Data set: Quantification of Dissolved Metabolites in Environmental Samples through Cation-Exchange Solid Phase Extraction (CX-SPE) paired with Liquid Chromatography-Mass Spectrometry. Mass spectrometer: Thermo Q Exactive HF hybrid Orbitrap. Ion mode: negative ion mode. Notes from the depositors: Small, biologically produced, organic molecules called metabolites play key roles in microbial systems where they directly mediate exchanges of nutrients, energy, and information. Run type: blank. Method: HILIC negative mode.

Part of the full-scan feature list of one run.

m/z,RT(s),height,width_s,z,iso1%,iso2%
112.954,5,3.8e4,4,-,-,-
94.029,6,2.4e5,5,-,-,-
125.035,6,2.3e5,6,-,-,-
141.020,6,2.2e5,4,-,-,-
110.024,6,1.9e5,18,-,-,-
115.029,6,1.9e5,5,-,-,-
112.014,6,1.9e5,11,-,-,-
135.019,6,1.7e5,5,-,-,-
142.004,6,1.7e5,5,-,-,-
98.955,6,1.6e5,5,-,-,-
212.132,6,1.5e5,6,-,-,-
136.014,6,1.3e5,4,-,-,-
128.009,6,1.3e5,13,-,-,-
121.003,6,1.2e5,3,-,-,-
96.019,6,1.1e5,4,-,-,-
165.041,6,1.1e5,6,-,-,-
126.019,6,1.0e5,5,-,-,-
142.996,6,1.0e5,3,-,-,-
101.982,6,9.6e4,3,-,-,-
229.073,6,9.4e4,4,-,-,-
147.019,6,7.9e4,6,-,-,-
112.003,6,7.7e4,5,-,-,-
103.014,6,7.7e4,6,-,-,-
118.029,6,7.1e4,7,-,-,-
135.035,6,6.0e4,5,-,-,-
124.039,6,6.0e4,11,-,-,-
215.068,6,5.7e4,24,-,-,-
240.033,6,4.1e4,5,-,-,-
215.082,6,4.6e4,7,-,-,-
124.003,6,4.2e4,5,-,-,-
97.040,8,2.1e5,18,-,-,-
99.055,8,1.6e5,11,-,-,-
139.937,8,1.5e5,4,-,-,-
88.987,8,1.2e5,9,-,-,-
63.991,8,1.1e5,7,-,-,-
103.003,8,1.0e5,7,-,-,-
148.112,8,1.0e5,20,-,-,-
68.024,8,7.0e4,12,-,-,-
115.050,8,5.7e4,18,-,-,-
102.019,8,5.3e4,12,-,-,-
126.055,8,4.3e4,10,-,-,-
91.980,8,4.0e4,11,-,-,-
72.008,8,2.2e5,46,-,-,-
87.019,8,1.7e5,13,-,-,-
114.019,8,1.6e5,18,-,-,-
85.040,8,1.6e5,22,-,-,-
113.035,8,1.4e5,26,-,-,-
121.044,8,1.3e5,7,-,-,-
165.019,8,1.1e5,13,-,-,-
172.970,8,1.1e5,12,-,-,-
82.960,8,9.3e4,17,-,-,-
100.003,8,8.9e4,17,-,-,-
101.035,8,7.2e4,8,-,-,-
125.071,8,7.1e4,3,-,-,-
112.039,8,7.0e4,23,-,-,-
116.034,8,6.4e4,17,-,-,-
199.073,8,6.3e4,17,-,-,-
157.011,8,5.4e4,33,-,-,-
198.954,8,4.7e4,15,-,-,-
144.975,8,4.7e4,50,-,-,-
215.082,8,4.4e4,7,-,-,-
198.078,9,2.3e5,10,-,-,-
172.062,9,2.2e5,16,-,-,-
146.072,9,2.1e5,18,-,-,-
173.083,9,2.0e5,21,-,-,-
112.998,9,1.8e5,26,-,-,-
210.078,9,1.5e5,4,-,-,-
190.073,9,1.5e5,10,-,-,-
119.060,9,1.5e5,14,-,-,-
225.089,9,1.4e5,14,-,-,-
185.083,9,1.3e5,15,-,-,-
183.067,9,1.2e5,14,-,-,-
200.094,9,1.1e5,14,-,-,-
239.105,9,9.6e4,14,-,-,-
188.094,9,9.0e4,16,-,-,-
237.090,9,9.0e4,5,-,-,-
201.089,9,7.1e4,10,-,-,-
211.074,9,7.0e4,18,-,-,-
95.060,9,6.6e4,16,-,-,-
251.106,9,5.7e4,8,-,-,-
178.054,9,5.5e4,19,-,-,-
189.089,9,4.9e4,12,-,-,-
115.003,10,2.0e5,18,-,-,-
84.044,10,7.0e4,10,-,-,-
218.105,10,3.4e4,17,-,-,-
101.023,11,7.0e4,30,-,-,-
176.094,11,3.7e4,35,-,-,-
79.029,12,1.2e5,13,-,-,-
211.276,12,9.8e4,19,-,-,-
212.134,12,9.7e4,24,-,-,-
127.050,12,7.8e4,18,-,-,-
135.067,13,1.8e5,19,-,-,-
162.078,13,1.3e5,18,-,-,-
174.078,13,1.1e5,17,-,-,-
211.911,13,1.1e5,21,-,-,-
212.236,13,1.1e5,17,-,-,-
148.062,13,9.6e4,16,-,-,-
191.094,13,7.5e4,16,-,-,-
170.082,13,4.9e4,9,-,-,-
96.044,13,4.3e4,22,-,-,-
